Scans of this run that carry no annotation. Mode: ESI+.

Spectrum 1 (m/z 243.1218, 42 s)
243.120 (100.0) 225.111 (20.0) 221.058 (20.1) 207.101 (23.0) 179.070 (29.5) 165.090 (19.2) 155.070 (32.4) 123.080 (22.4) 123.044 (20.2) 113.059 (22.0) 99.044 (23.5) 95.085 (20.8) 95.049 (24.2) 69.070 (18.2)

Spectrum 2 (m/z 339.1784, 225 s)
339.177 (100.0) 321.168 (8.3) 303.158 (5.5) 165.091 (4.7) 153.091 (4.4) 135.080 (3.7) 127.075 (4.5) 125.096 (7.1) 123.080 (4.4) 111.080 (5.4) 109.065 (6.5) 107.086 (4.0) 99.044 (8.2) 95.049 (4.3)

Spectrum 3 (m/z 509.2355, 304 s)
509.233 (100.0) 435.271 (3.0) 163.112 (1.9) 149.096 (2.0) 125.096 (3.2) 123.080 (2.2) 109.065 (2.3) 107.085 (2.8) 99.044 (3.1) 95.085 (2.2) 93.070 (2.6) 85.065 (2.1) 83.049 (1.8) 59.049 (2.0)

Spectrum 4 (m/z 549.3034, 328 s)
549.303 (100.0) 333.167 (18.6) 227.127 (11.1) 193.120 (9.8) 191.105 (9.9) 189.112 (9.9) 125.096 (15.3) 123.080 (8.5) 123.042 (9.2) 107.085 (8.7) 95.085 (12.8) 81.070 (11.4) 59.049 (14.0) 55.054 (9.0)

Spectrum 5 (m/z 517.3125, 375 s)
517.312 (100.0) 499.299 (4.7) 249.146 (4.2) 227.127 (5.9) 125.096 (7.8) 123.080 (4.8) 111.080 (5.2) 109.101 (5.7) 107.086 (5.7) 95.085 (5.9) 95.049 (4.2) 93.070 (6.1) 83.085 (4.4) 81.070 (5.3)

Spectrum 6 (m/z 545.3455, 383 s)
545.350 (100.0) 527.337 (12.3) 227.127 (11.0) 189.112 (8.5) 187.148 (8.5) 159.116 (7.7) 133.101 (8.3) 125.096 (16.5) 109.101 (8.0) 107.085 (11.6) 97.101 (9.9) 95.085 (13.9) 93.070 (8.0) 81.070 (10.9)

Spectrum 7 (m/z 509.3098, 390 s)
265.177 (75.9) 184.073 (61.5) 133.101 (55.8) 125.096 (77.7) 121.101 (55.1) 109.101 (72.3) 107.085 (98.3) 97.101 (50.5) 95.085 (100.0) 93.070 (66.8) 83.085 (51.7) 81.070 (81.9) 69.070 (50.4) 55.054 (47.5)

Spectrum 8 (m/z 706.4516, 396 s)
483.310 (64.8) 465.300 (72.5) 227.127 (83.4) 189.112 (80.6) 149.096 (50.2) 125.096 (100.0) 121.101 (49.7) 109.101 (81.2) 107.085 (95.6) 97.101 (57.1) 95.085 (76.9) 93.070 (47.9) 83.085 (56.9) 81.070 (56.1)

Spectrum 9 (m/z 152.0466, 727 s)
139.988 (3.6) 138.980 (12.8) 117.959 (22.2) 115.964 (91.4) 112.018 (24.4) 111.020 (100.0) 98.961 (8.1) 91.008 (49.6) 89.002 (6.6) 88.004 (31.2) 79.997 (17.8) 78.999 (66.5) 70.991 (8.7) 69.993 (37.3)

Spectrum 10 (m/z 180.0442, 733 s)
157.973 (5.6) 154.990 (8.6) 139.988 (78.2) 139.018 (9.5) 131.974 (16.4) 129.979 (6.8) 116.972 (100.0) 116.002 (21.5) 113.964 (31.6) 111.968 (14.6) 98.961 (7.6) 97.991 (39.1) 72.937 (7.3) 56.965 (78.1)

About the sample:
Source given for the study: built environment
Acquired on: Q Exactive
Study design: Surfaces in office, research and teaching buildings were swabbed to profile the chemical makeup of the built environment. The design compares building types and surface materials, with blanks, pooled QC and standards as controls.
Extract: 50% ethanol
Method: C18 positive ESI Q Exactive Plus
Title: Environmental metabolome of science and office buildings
